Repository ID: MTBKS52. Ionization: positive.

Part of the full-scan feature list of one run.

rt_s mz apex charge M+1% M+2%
586 183.085 3.2e1 - - -
587 111.521 1.9e1 - - -
587 201.016 1.9e1 - - -
588 157.000 1.2e1 - - -
589 186.955 2.5e1 - - -
590 115.971 2.2e1 - - -
591 241.893 1.5e1 - - -
591 142.964 1.0e1 - - -
592 201.009 1.7e1 - - -
592 113.967 6.0e1 - - -
592 110.020 2.9e1 - - -
593 115.966 1.6e1 - - -
593 182.988 1.7e1 - - -
594 117.962 1.0e1 - - -
595 415.218 5.1e1 - - -
595 111.520 1.7e1 - - -
595 102.097 1.5e1 - - -
595 114.978 1.1e1 - - -
595 140.996 1.0e1 - - -
596 102.093 1.5e1 - - -
596 158.968 6.1e1 - - -
596 446.253 2.3e1 - - -
597 100.510 2.4e1 - - -
598 461.273 1.3e1 - - -
599 416.217 1.7e1 - - -
600 158.964 5.9e1 - - -
600 111.523 1.9e1 - - -
601 130.970 3.0e1 - - -
601 112.958 1.2e1 - - -
602 337.237 4.8e1 - - -
602 135.118 1.9e1 - - -
605 139.993 2.3e1 - - -
606 165.981 1.2e1 - - -
606 391.305 1.0e1 - - -
606 191.186 2.8e1 - - -
607 253.214 1.0e1 - - -
607 346.296 6.0e1 - - -
607 139.989 1.6e1 - - -
607 253.047 1.2e1 - - -
608 135.117 2.7e1 - - -
608 253.226 1.3e1 - - -
609 694.396 5.9e1 - - -
609 360.313 4.4e1 - - -
610 699.355 4.6e1 - - -
610 659.361 3.6e1 - - -
610 571.234 1.0e1 - - -
610 497.312 4.8e1 - - -
610 366.150 1.9e1 - - -
611 659.370 4.9e1 - - -
611 694.386 4.9e1 - - -
611 730.276 3.8e1 1 71 -
611 186.960 3.3e1 - - -
611 367.144 2.9e1 2 42 -
612 130.971 2.6e1 - - -
612 184.989 2.1e1 - - -
612 143.967 1.5e1 - - -
612 253.220 1.4e1 - - -
612 416.213 1.1e1 - - -
612 696.422 1.0e1 - - -
612 115.968 2.1e1 - - -
613 660.378 1.7e1 - - -
613 391.332 2.3e1 - - -
614 346.297 4.7e1 - - -
614 139.993 2.3e1 - - -
614 366.143 2.0e1 - - -
614 145.960 1.1e1 - - -
615 381.262 5.8e1 1 26 -
615 404.333 4.5e1 - - -
615 128.955 3.5e1 - - -
615 139.987 2.9e1 - - -
615 367.153 2.8e1 - - -
615 135.121 2.5e1 - - -
616 700.354 1.4e1 - - -
617 140.990 1.4e1 - - -
618 158.964 5.3e1 - - -
618 112.519 1.0e1 - - -
618 521.272 2.9e1 - - -
619 492.268 2.3e1 - - -
620 346.304 5.4e1 - - -
620 660.372 1.0e1 - - -
621 477.284 2.6e1 - - -
621 111.520 1.8e1 - - -
622 135.119 2.6e1 - - -
623 337.242 3.8e1 - - -
623 102.092 1.6e1 - - -
623 113.016 1.1e1 - - -
623 376.306 1.9e1 - - -
623 191.181 1.8e1 - - -
625 111.523 1.8e1 - - -
625 659.365 3.4e1 - - -
625 191.185 1.4e1 - - -
626 186.964 2.7e1 - - -
626 135.123 1.3e1 - - -
626 261.228 5.1e1 - - -
627 515.324 3.7e1 - - -
627 702.330 1.2e1 - - -
627 571.256 1.1e1 - - -
627 169.983 1.2e1 - - -
627 158.004 9.6e0 - - -
628 390.323 5.0e1 - - -
628 293.215 3.0e1 - - -
628 521.277 1.7e1 - - -
629 731.290 5.6e1 - - -
629 390.329 4.4e1 - - -
629 659.357 3.4e1 - - -
629 733.276 1.4e1 - - -
630 367.153 4.2e1 - - -
630 366.156 2.3e1 - - -
630 309.203 1.2e1 - - -
631 201.010 1.3e1 - - -
631 497.307 4.2e1 - - -
631 367.657 2.0e1 - - -
632 110.023 2.7e1 - - -
632 184.989 1.7e1 - - -
633 110.020 2.9e1 - - -
633 243.213 1.3e1 - - -
633 115.965 1.9e1 - - -
633 102.096 1.2e1 - - -
634 158.965 5.0e1 - - -
634 390.322 3.6e1 - - -
634 540.306 2.0e1 - - -
634 117.964 1.1e1 - - -
634 286.119 1.0e1 - - -
634 111.988 9.5e0 - - -
635 452.245 2.5e1 - - -
635 100.510 2.4e1 - - -
635 577.286 1.1e1 - - -
636 155.001 1.7e1 - - -
636 368.158 1.4e1 - - -
637 695.404 2.8e1 - - -
637 130.969 2.1e1 - - -
638 492.271 4.2e1 - - -
638 521.279 3.0e1 - - -
638 139.990 2.3e1 - - -
638 143.964 2.1e1 - - -
638 113.017 1.4e1 - - -
638 140.995 9.8e0 - - -
638 201.011 1.2e1 - - -
639 700.364 2.3e1 - - -
639 182.982 2.2e1 - - -
639 412.206 2.0e1 - - -
639 354.282 3.8e1 - - -
640 111.522 2.4e1 - - -
641 128.957 2.6e1 - - -
641 159.969 1.1e1 - - -
641 143.959 1.9e1 - - -
641 184.985 1.8e1 - - -
641 157.999 1.1e1 - - -
642 184.989 2.6e1 - - -
642 452.240 2.0e1 - - -
642 111.985 1.0e1 - - -
643 478.282 1.3e1 - - -
643 112.962 9.1e0 - - -
643 112.518 1.1e1 - - -
644 241.892 1.2e1 - - -
645 354.273 3.2e1 - - -
645 367.148 2.9e1 - - -
645 186.963 2.3e1 - - -
645 155.004 1.7e1 - - -
645 102.096 1.6e1 - - -
646 731.290 2.6e1 - - -
646 700.354 2.3e1 - - -
646 143.968 1.7e1 - - -
646 335.263 4.3e1 - - -
647 169.984 1.5e1 - - -
647 139.994 2.6e1 - - -
647 261.223 2.3e1 - - -
648 158.969 4.8e1 - - -
648 113.969 4.7e1 - - -
648 595.284 2.9e1 - - -
648 130.969 2.3e1 - - -
648 293.213 1.2e1 - - -
649 154.997 2.0e1 - - -
649 468.316 1.3e1 - - -
649 102.092 1.2e1 - - -
650 143.961 1.5e1 - - -
650 348.143 1.4e1 - - -
650 335.142 1.0e1 - - -
650 110.019 2.3e1 - - -
650 295.230 1.0e1 - - -
651 100.513 2.6e1 - - -
651 111.984 1.7e1 - - -
652 520.293 6.2e1 - - -
652 113.965 3.8e1 - - -
652 331.133 1.5e1 - - -
652 156.988 1.0e1 - - -
653 128.959 2.2e1 - - -
653 113.020 1.4e1 - - -
653 351.151 1.3e1 - - -
654 201.014 1.7e1 - - -
655 351.140 1.6e1 - - -
655 561.159 1.1e1 - - -
656 577.280 2.9e1 - - -
656 335.257 1.8e1 - - -
657 506.270 2.3e1 - - -
658 487.250 5.8e1 - - -
658 111.519 2.3e1 - - -
658 184.985 2.3e1 - - -
658 528.245 1.3e1 - - -
658 259.216 1.1e1 - - -
658 101.075 1.0e1 - - -
659 487.241 4.9e1 - - -
659 113.016 1.2e1 - - -
659 112.515 1.2e1 - - -
661 154.998 2.4e1 - - -
661 115.969 1.8e1 - - -
662 334.245 6.0e1 - - -
662 128.955 3.0e1 - - -
662 182.984 1.6e1 - - -
663 158.967 4.8e1 - - -
663 139.992 3.3e1 - - -
663 157.999 1.1e1 - - -
663 145.962 1.0e1 - - -
664 494.327 2.0e1 - - -
664 241.885 1.4e1 - - -
664 110.020 2.8e1 - - -
664 580.283 2.7e1 - - -
665 117.965 1.2e1 - - -
666 469.237 2.8e1 - - -
666 634.186 1.6e1 - - -
666 102.095 1.1e1 - - -
666 113.968 4.5e1 - - -
666 353.273 2.0e1 - - -
666 581.292 1.9e1 - - -
667 635.213 3.7e1 - - -
667 101.072 1.3e1 - - -
667 171.996 1.0e1 - - -
667 561.262 3.3e1 - - -
667 637.199 1.8e1 - - -
668 542.333 1.5e1 - - -
668 140.998 1.2e1 - - -
668 128.953 2.0e1 - - -
669 452.241 3.9e1 - - -
669 577.272 2.6e1 - - -
669 636.205 1.4e1 - - -
669 113.017 1.1e1 - - -
669 100.012 1.0e1 - - -
670 596.316 2.4e1 - - -
670 412.223 1.7e1 - - -
671 141.963 6.2e1 - - -
671 241.893 1.3e1 - - -
671 112.519 1.3e1 - - -
671 480.300 1.6e1 - - -
671 102.094 1.0e1 - - -
672 184.991 1.8e1 - - -
672 601.256 1.8e1 - - -
674 337.279 4.5e1 - - -
674 113.970 3.9e1 - - -
674 632.185 1.8e1 - - -
674 115.968 2.3e1 - - -
675 527.233 5.4e1 - - -
676 558.177 4.0e1 - - -
676 1012.501 1.2e1 - - -
676 1063.413 1.1e1 - - -
677 523.294 6.2e1 - - -
677 558.169 4.3e1 - - -
677 633.198 2.9e1 - - -
677 241.199 1.8e1 - - -
677 102.093 1.3e1 - - -
677 561.179 3.0e1 - - -
678 563.187 2.8e1 1 25 -
678 560.184 2.3e1 - - -
678 497.314 2.2e1 - - -
679 528.242 1.8e1 - - -
679 101.074 1.1e1 - - -
679 982.546 4.6e1 - - -
680 560.387 2.6e1 - - -
680 143.962 2.0e1 - - -
680 637.185 2.0e1 - - -
680 1009.493 1.9e1 - - -
680 500.277 1.5e1 - - -
680 130.973 1.4e1 - - -
681 1026.565 1.8e1 1 33 -
681 113.018 1.5e1 - - -
682 574.259 1.5e1 - - -
682 278.626 1.1e1 - - -
682 542.320 4.3e1 - - -
682 460.288 2.5e1 - - -
682 620.275 1.0e1 - - -
683 635.204 5.6e1 - - -
683 982.527 4.1e1 - - -
683 581.287 2.2e1 - - -
683 291.195 1.3e1 - - -
683 540.755 1.2e1 - - -
683 287.631 3.4e1 - - -
683 1025.578 1.4e1 - - -
683 201.010 1.2e1 - - -
684 158.965 3.7e1 - - -
684 128.958 1.8e1 - - -
684 632.202 3.3e1 - - -
684 288.632 3.0e1 - - -
684 637.198 2.4e1 - - -
685 412.217 4.5e1 - - -
685 596.310 2.6e1 - - -
685 130.969 1.6e1 - - -
685 165.996 1.1e1 - - -
685 113.968 4.2e1 - - -
686 471.245 2.8e1 - - -
686 507.270 4.7e1 - - -
686 211.036 1.1e1 - - -
686 101.075 1.1e1 - - -
687 497.314 3.0e1 - - -
687 229.054 1.6e1 - - -
687 141.961 5.3e1 - - -
687 547.368 3.0e1 - - -
687 259.206 2.7e1 - - -
687 184.989 1.9e1 - - -
687 470.140 1.1e1 - - -
688 489.267 3.5e1 - - -
689 597.308 5.4e1 1 40 -
689 412.214 3.3e1 1 36 -
689 545.790 1.3e1 - - -
689 521.975 1.0e1 - - -
689 115.967 1.7e1 - - -
689 288.633 1.4e1 - - -
690 354.281 5.6e1 - - -
690 569.236 2.7e1 1 33 -
690 275.203 1.5e1 - - -
690 578.249 1.1e1 - - -
691 141.964 5.4e1 - - -
691 143.965 2.4e1 - - -
691 522.746 9.9e0 - - -
692 532.352 5.3e1 - - -
692 128.953 2.4e1 - - -
692 112.519 1.6e1 - - -
692 637.183 1.6e1 - - -
692 620.267 1.0e1 - - -
692 532.343 5.6e1 - - -
692 309.201 1.6e1 - - -
692 581.286 1.2e1 - - -
692 101.071 1.2e1 - - -
692 467.124 1.1e1 - - -
693 139.991 3.1e1 - - -
693 569.243 1.8e1 - - -
693 100.016 1.2e1 - - -
693 533.356 2.5e1 - - -
695 488.255 6.1e1 - - -
695 115.966 2.1e1 - - -
695 130.974 1.3e1 - - -
695 403.168 9.8e0 - - -
695 259.218 2.4e1 - - -
695 558.175 2.2e1 - - -
696 635.223 2.7e1 - - -
696 111.523 2.7e1 - - -
696 559.172 1.9e1 - - -
696 403.156 9.1e0 - - -
697 412.214 2.2e1 - - -
697 527.246 4.2e1 - - -
697 532.349 3.6e1 - - -
697 982.543 1.5e1 - - -
697 141.000 1.5e1 - - -
697 102.095 1.5e1 - - -
698 470.240 2.6e1 - - -
698 115.970 1.7e1 - - -
698 412.205 1.7e1 - - -
698 288.630 1.7e1 - - -
698 275.203 9.1e0 - - -
698 480.305 3.0e1 - - -
698 140.994 1.2e1 - - -
699 261.221 3.4e1 - - -
699 128.958 1.5e1 - - -
699 101.076 1.1e1 - - -
699 112.519 1.8e1 - - -
699 542.309 1.7e1 1 53 -
700 155.004 2.3e1 - - -
700 335.153 1.2e1 - - -
700 113.971 3.6e1 - - -
701 113.966 3.8e1 - - -
701 452.245 3.7e1 - - -
701 184.989 2.8e1 - - -
702 507.274 5.5e1 - - -
702 337.276 4.9e1 - - -
702 454.284 1.9e1 - - -
702 113.017 1.7e1 - - -
702 490.261 3.0e1 - - -
703 138.983 1.0e1 - - -
703 100.511 3.4e1 - - -
704 523.280 5.1e1 - - -
704 497.338 3.4e1 - - -
704 532.340 2.9e1 - - -
704 101.071 1.1e1 - - -
705 141.966 6.1e1 - - -
705 112.523 2.0e1 - - -
705 253.049 1.7e1 - - -
705 336.265 2.8e1 - - -
705 155.006 1.4e1 - - -
706 139.989 3.4e1 - - -
706 271.066 1.4e1 - - -
706 243.211 1.4e1 - - -
707 471.262 3.0e1 - - -
707 102.093 9.7e0 - - -
707 471.251 3.2e1 - - -
708 113.022 2.3e1 - - -
708 597.307 2.3e1 - - -
708 280.242 1.7e1 - - -
708 100.015 1.2e1 - - -
709 337.283 4.4e1 - - -
709 110.021 3.2e1 - - -
709 597.297 2.8e1 - - -
709 184.994 2.3e1 - - -
